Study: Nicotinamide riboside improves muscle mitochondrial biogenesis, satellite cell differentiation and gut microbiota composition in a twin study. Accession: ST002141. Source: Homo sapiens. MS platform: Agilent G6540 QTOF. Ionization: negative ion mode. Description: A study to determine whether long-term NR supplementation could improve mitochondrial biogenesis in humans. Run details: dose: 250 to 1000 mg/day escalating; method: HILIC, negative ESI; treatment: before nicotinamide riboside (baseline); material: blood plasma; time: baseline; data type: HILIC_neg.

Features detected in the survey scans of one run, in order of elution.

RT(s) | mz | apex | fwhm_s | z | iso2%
86 | 659.001 | 8.8e2 | 18 | - | -
86 | 605.002 | 8.6e2 | 28 | - | -
86 | 759.003 | 8.3e2 | 5 | - | -
86 | 681.011 | 8.3e2 | 4 | - | -
86 | 845.007 | 8.2e2 | 14 | - | -
87 | 480.996 | 1.2e3 | 24 | - | -
87 | 262.993 | 1.2e3 | 26 | - | -
87 | 502.998 | 1.2e3 | 15 | - | -
87 | 630.999 | 1.1e3 | 23 | - | -
87 | 470.996 | 1.1e3 | 23 | - | -
87 | 420.996 | 1.0e3 | 13 | - | -
87 | 619.008 | 9.4e2 | 8 | - | -
87 | 601.002 | 9.2e2 | 16 | - | -
87 | 557.002 | 9.1e2 | 8 | - | -
87 | 508.994 | 8.9e2 | 13 | - | -
87 | 338.999 | 8.7e2 | 9 | - | -
87 | 284.997 | 8.5e2 | 20 | - | -
87 | 879.008 | 8.1e2 | 28 | - | -
87 | 240.989 | 8.1e2 | 7 | - | -
87 | 368.994 | 1.2e3 | 12 | - | -
87 | 374.988 | 1.2e3 | 9 | - | -
87 | 436.994 | 1.1e3 | 17 | - | -
87 | 567.004 | 1.1e3 | 6 | - | -
87 | 661.002 | 9.9e2 | 57 | - | -
87 | 512.997 | 9.6e2 | 9 | - | -
87 | 568.995 | 9.5e2 | 8 | - | -
87 | 291.004 | 9.3e2 | 4 | - | -
87 | 705.004 | 9.0e2 | 13 | - | -
87 | 593.000 | 8.7e2 | 26 | - | -
87 | 320.999 | 8.5e2 | 3 | - | -
87 | 707.007 | 7.8e2 | 4 | - | -
88 | 579.004 | 1.2e3 | 10 | - | -
88 | 392.994 | 1.1e3 | 10 | - | -
88 | 519.006 | 1.1e3 | 5 | - | -
88 | 494.993 | 1.1e3 | 12 | - | -
88 | 512.299 | 1.0e3 | 3 | - | -
88 | 462.996 | 9.7e2 | 40 | - | -
88 | 488.997 | 9.6e2 | 21 | - | -
88 | 412.998 | 9.0e2 | 15 | - | -
88 | 404.995 | 8.4e2 | 9 | - | -
88 | 543.004 | 8.1e2 | 12 | - | -
88 | 433.000 | 1.2e3 | 14 | - | -
88 | 498.994 | 1.1e3 | 26 | - | -
88 | 410.994 | 1.0e3 | 19 | - | -
88 | 302.989 | 1.0e3 | 13 | - | -
88 | 534.999 | 9.8e2 | 20 | - | -
88 | 414.994 | 8.9e2 | 4 | - | -
88 | 288.993 | 8.6e2 | 12 | - | -
88 | 815.004 | 8.5e2 | 38 | - | -
88 | 775.007 | 8.3e2 | 20 | - | -
88 | 577.002 | 7.9e2 | 9 | - | -
89 | 334.991 | 1.2e3 | 9 | - | -
89 | 502.995 | 1.2e3 | 9 | - | -
89 | 423.001 | 1.1e3 | 12 | - | -
89 | 490.996 | 1.1e3 | 29 | - | -
89 | 388.998 | 1.1e3 | 23 | - | -
89 | 230.986 | 1.0e3 | 11 | - | -
89 | 417.000 | 9.2e2 | 7 | - | -
89 | 726.994 | 9.0e2 | 5 | - | -
89 | 621.003 | 8.1e2 | 8 | - | -
89 | 881.007 | 7.9e2 | 19 | - | -
89 | 460.998 | 7.8e2 | 11 | - | -
90 | 500.999 | 1.2e3 | 7 | - | -
90 | 336.993 | 1.1e3 | 16 | - | -
90 | 396.993 | 1.1e3 | 14 | - | -
90 | 618.999 | 1.0e3 | 20 | - | -
90 | 476.994 | 1.0e3 | 9 | - | -
90 | 456.997 | 1.0e3 | 17 | - | -
90 | 320.997 | 9.9e2 | 28 | - | -
90 | 566.998 | 9.3e2 | 28 | - | -
90 | 817.005 | 8.4e2 | 29 | - | -
90 | 877.007 | 7.8e2 | 44 | 1 | -
90 | 626.995 | 7.7e2 | 7 | - | -
90 | 430.994 | 1.1e3 | 5 | - | -
90 | 416.995 | 1.1e3 | 13 | - | -
90 | 715.004 | 1.0e3 | 37 | - | -
90 | 518.995 | 1.0e3 | 25 | - | -
90 | 692.996 | 9.7e2 | 10 | - | -
90 | 526.997 | 9.6e2 | 26 | - | -
90 | 683.001 | 9.5e2 | 23 | - | -
90 | 739.001 | 9.4e2 | 10 | - | -
90 | 78.919 | 8.8e2 | 2 | - | -
90 | 725.000 | 8.8e2 | 20 | - | -
90 | 688.994 | 8.5e2 | 10 | - | -
90 | 665.000 | 8.4e2 | 32 | - | -
90 | 641.001 | 8.3e2 | 23 | - | -
90 | 670.998 | 7.7e2 | 18 | - | -
91 | 370.997 | 1.0e3 | 12 | - | -
91 | 584.996 | 9.7e2 | 16 | - | -
91 | 634.997 | 9.1e2 | 29 | - | -
91 | 691.000 | 9.0e2 | 63 | - | -
92 | 548.999 | 1.2e3 | 39 | - | -
92 | 591.001 | 9.4e2 | 4 | - | -
92 | 650.994 | 9.1e2 | 10 | - | -
92 | 360.996 | 8.7e2 | 17 | - | -
92 | 903.007 | 7.8e2 | 26 | - | -
92 | 628.992 | 1.1e3 | 5 | - | -
92 | 330.996 | 9.8e2 | 8 | - | -
92 | 534.997 | 8.9e2 | 37 | - | -
92 | 574.998 | 8.5e2 | 19 | - | -
92 | 617.002 | 8.5e2 | 15 | - | -
92 | 651.003 | 8.0e2 | 26 | - | -
93 | 515.003 | 9.2e2 | 5 | - | -
93 | 728.997 | 8.7e2 | 3 | - | -
93 | 629.003 | 8.7e2 | 9 | - | -
93 | 793.006 | 8.4e2 | 18 | - | -
93 | 524.994 | 1.1e3 | 40 | - | -
93 | 346.994 | 1.1e3 | 10 | - | -
93 | 373.005 | 8.9e2 | 4 | - | -
93 | 637.000 | 8.9e2 | 23 | - | -
93 | 520.995 | 8.8e2 | 32 | - | -
93 | 607.002 | 8.3e2 | 19 | - | -
93 | 274.992 | 8.3e2 | 7 | - | -
94 | 380.996 | 1.0e3 | 13 | - | -
94 | 741.004 | 9.5e2 | 14 | - | -
95 | 290.988 | 1.1e3 | 4 | - | -
95 | 338.991 | 1.1e3 | 4 | - | -
95 | 306.998 | 1.1e3 | 23 | - | -
95 | 226.994 | 1.0e3 | 17 | - | -
95 | 398.993 | 9.6e2 | 17 | - | -
95 | 602.994 | 8.0e2 | 8 | - | -
95 | 291.006 | 8.0e2 | 16 | - | -
95 | 1033.992 | 7.8e2 | 50 | - | -
95 | 486.994 | 1.1e3 | 7 | - | -
95 | 582.998 | 9.4e2 | 18 | - | -
95 | 394.987 | 8.0e2 | 8 | - | -
96 | 384.996 | 1.0e3 | 18 | - | -
96 | 448.993 | 1.0e3 | 6 | - | -
96 | 392.986 | 9.9e2 | 7 | - | -
96 | 720.997 | 8.9e2 | 20 | - | -
96 | 334.993 | 8.5e2 | 12 | - | -
97 | 719.001 | 8.6e2 | 13 | - | -
97 | 491.004 | 8.5e2 | 6 | - | -
98 | 500.993 | 1.2e3 | 7 | - | -
98 | 454.995 | 1.1e3 | 15 | - | -
98 | 446.998 | 1.0e3 | 31 | - | -
98 | 332.997 | 9.8e2 | 9 | - | -
98 | 483.000 | 9.7e2 | 4 | - | -
98 | 556.998 | 9.6e2 | 24 | - | -
98 | 370.995 | 9.6e2 | 33 | - | -
98 | 505.007 | 9.0e2 | 5 | - | -
98 | 450.993 | 1.1e3 | 25 | - | -
98 | 669.002 | 1.1e3 | 46 | - | -
98 | 839.006 | 7.8e2 | 7 | - | -
99 | 631.007 | 9.2e2 | 7 | - | -
99 | 600.994 | 9.2e2 | 9 | - | -
99 | 422.998 | 9.1e2 | 4 | - | -
99 | 399.000 | 8.2e2 | 8 | - | -
99 | 544.998 | 1.0e3 | 34 | - | -
99 | 642.998 | 1.0e3 | 7 | - | -
99 | 540.991 | 9.9e2 | 4 | - | -
99 | 330.992 | 9.1e2 | 6 | - | -
99 | 467.002 | 8.8e2 | 4 | - | -
99 | 611.006 | 8.8e2 | 7 | - | -
99 | 360.994 | 8.4e2 | 4 | - | -
99 | 444.997 | 8.2e2 | 12 | - | -
99 | 342.995 | 8.2e2 | 6 | - | -
100 | 396.989 | 8.7e2 | 4 | - | -
100 | 653.000 | 8.3e2 | 21 | - | -
100 | 787.004 | 8.0e2 | 32 | - | -
100 | 855.005 | 8.0e2 | 31 | - | -
100 | 413.000 | 7.9e2 | 7 | - | -
100 | 432.999 | 7.7e2 | 6 | - | -
101 | 338.991 | 8.6e2 | 4 | - | -
101 | 727.005 | 8.3e2 | 15 | - | -
101 | 748.999 | 8.3e2 | 9 | - | -
101 | 434.999 | 8.3e2 | 9 | - | -
101 | 767.005 | 9.5e2 | 25 | - | -
101 | 632.994 | 9.1e2 | 20 | - | -
101 | 689.004 | 9.1e2 | 15 | - | -
101 | 262.993 | 8.8e2 | 9 | - | -
101 | 671.006 | 8.1e2 | 14 | - | -
101 | 719.010 | 8.0e2 | 4 | - | -
101 | 496.998 | 7.8e2 | 8 | - | -
102 | 737.004 | 9.3e2 | 21 | - | -
102 | 426.997 | 9.1e2 | 12 | - | -
102 | 589.000 | 9.0e2 | 18 | - | -
102 | 657.004 | 8.9e2 | 14 | - | -
102 | 416.998 | 8.2e2 | 9 | - | -
103 | 378.997 | 1.2e3 | 15 | - | -
103 | 513.004 | 8.6e2 | 15 | - | -
103 | 837.003 | 8.0e2 | 31 | - | -
103 | 504.995 | 8.0e2 | 6 | - | -
103 | 516.992 | 1.2e3 | 6 | - | -
103 | 294.984 | 1.1e3 | 4 | - | -
103 | 380.997 | 9.9e2 | 10 | - | -
103 | 410.990 | 9.6e2 | 15 | - | -
103 | 654.994 | 9.0e2 | 4 | - | -
103 | 415.000 | 9.0e2 | 10 | - | -
103 | 663.004 | 8.7e2 | 13 | - | -
103 | 647.004 | 8.2e2 | 2 | - | -
104 | 558.998 | 1.1e3 | 33 | - | -
104 | 526.998 | 1.0e3 | 13 | - | -
104 | 512.995 | 9.1e2 | 10 | - | -
104 | 368.993 | 9.1e2 | 13 | - | -
104 | 713.007 | 8.4e2 | 10 | - | -
104 | 446.990 | 8.2e2 | 10 | - | -
104 | 493.001 | 8.0e2 | 7 | - | -
104 | 484.991 | 7.9e2 | 8 | - | -
104 | 532.991 | 1.1e3 | 8 | - | -
